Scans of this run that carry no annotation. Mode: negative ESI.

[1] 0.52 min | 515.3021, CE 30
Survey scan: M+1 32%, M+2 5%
[
96.9580  1
128.8214  1
433.3136  1
515.3019  100
]

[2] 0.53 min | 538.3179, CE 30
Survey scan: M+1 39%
[
134.5752  1
538.3186  100
]

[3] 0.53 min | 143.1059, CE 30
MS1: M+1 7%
[
92.0271  5
118.1537  6
143.1061  100
]

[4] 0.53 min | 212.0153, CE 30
[
92.0488  33
134.0266  5
136.0419  24
140.9997  34
146.0957  47
148.1113  100
156.0104  23
212.0121  8
]

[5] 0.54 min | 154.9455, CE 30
[
81.0197  1
99.0868  1
154.9456  100
]

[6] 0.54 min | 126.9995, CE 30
[
103.6488  100
110.7168  96
]

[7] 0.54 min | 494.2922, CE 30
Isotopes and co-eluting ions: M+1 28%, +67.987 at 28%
[
123.5695  1
494.2920  100
]

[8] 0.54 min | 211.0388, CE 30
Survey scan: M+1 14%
[
92.0489  1
116.9843  1
141.0000  1
146.0959  3
148.1110  4
154.9456  2
156.0097  1
174.9515  9
203.1027  1
211.0385  100
]

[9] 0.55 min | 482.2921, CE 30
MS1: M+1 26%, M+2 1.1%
[
482.2921  100
]

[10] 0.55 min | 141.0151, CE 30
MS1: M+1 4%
[
73.9050  87
77.0857  88
79.2064  100
111.1835  97
116.3991  97
]

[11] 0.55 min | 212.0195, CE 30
[
92.0488  28
134.0264  6
136.0417  24
140.9997  29
146.0956  47
148.1114  100
156.0106  24
]

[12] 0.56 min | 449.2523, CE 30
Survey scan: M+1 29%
[
74.0232  17
75.0071  23
85.0279  8
103.9690  3
113.0227  5
182.8946  4
275.0650  4
449.2523  100
]

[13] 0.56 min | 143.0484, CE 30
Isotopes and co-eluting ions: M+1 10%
[
115.0537  3
143.0484  100
]

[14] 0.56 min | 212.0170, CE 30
[
92.0488  31
134.0264  5
136.0419  21
140.9997  33
146.0957  53
148.1113  100
156.0106  20
]

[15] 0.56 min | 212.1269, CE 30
[
92.0488  31
134.0263  6
136.0419  24
140.9999  35
146.0957  52
148.1114  100
156.0108  23
]

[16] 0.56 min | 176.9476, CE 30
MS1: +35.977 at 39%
[
156.9412  100
158.9369  8
176.9474  18
]

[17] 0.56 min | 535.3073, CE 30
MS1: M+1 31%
[
96.9582  1
133.8225  1
133.8357  1
535.3069  100
]

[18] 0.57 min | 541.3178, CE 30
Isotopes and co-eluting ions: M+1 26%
[
79.9556  27
80.9634  1
163.0748  3
243.0316  4
541.3189  100
]

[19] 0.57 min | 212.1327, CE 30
[
92.0488  29
136.0418  22
140.9997  28
146.0956  45
148.1113  100
156.0107  21
212.1358  8
]

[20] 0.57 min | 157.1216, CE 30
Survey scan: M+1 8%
[
93.0521  1
96.9746  1
113.9243  4
157.1216  100
]

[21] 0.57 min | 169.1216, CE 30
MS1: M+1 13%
[
125.8393  1
148.9889  1
169.1216  100
]

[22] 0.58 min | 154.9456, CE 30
[
72.9914  2
72.9958  1
134.9733  1
154.9456  100
]

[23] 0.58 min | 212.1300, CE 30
[
92.0488  35
134.0259  7
136.0417  27
140.9997  34
146.0957  53
148.1114  100
156.0106  26
]

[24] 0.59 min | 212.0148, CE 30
[
92.0489  31
134.0261  5
136.0421  24
140.9997  32
146.0958  39
148.1114  100
156.0109  21
197.0275  8
]

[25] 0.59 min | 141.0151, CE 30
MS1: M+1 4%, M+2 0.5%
[
74.2987  86
87.4281  98
106.1492  86
119.6212  100
]

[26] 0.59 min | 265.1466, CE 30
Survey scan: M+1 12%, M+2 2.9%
[
96.9583  38
265.1465  100
]

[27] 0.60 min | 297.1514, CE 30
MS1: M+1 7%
[
183.0104  7
297.1514  100
]

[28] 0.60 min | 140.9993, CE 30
[
83.3817  100
89.4456  87
100.5268  97
]

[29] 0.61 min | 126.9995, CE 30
[
96.6434  100
]

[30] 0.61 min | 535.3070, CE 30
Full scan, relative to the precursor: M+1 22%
[
110.1346  1
115.8843  1
186.9732  1
490.7673  1
507.3112  1
535.3075  100
]

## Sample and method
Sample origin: Homo sapiens
Acquired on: Thermo Q Exactive Plus Orbitrap
Sample: material: jejunum lumen supernatant; time: time point 12; method: CSH, negative mode; factor: Time point 12
Project: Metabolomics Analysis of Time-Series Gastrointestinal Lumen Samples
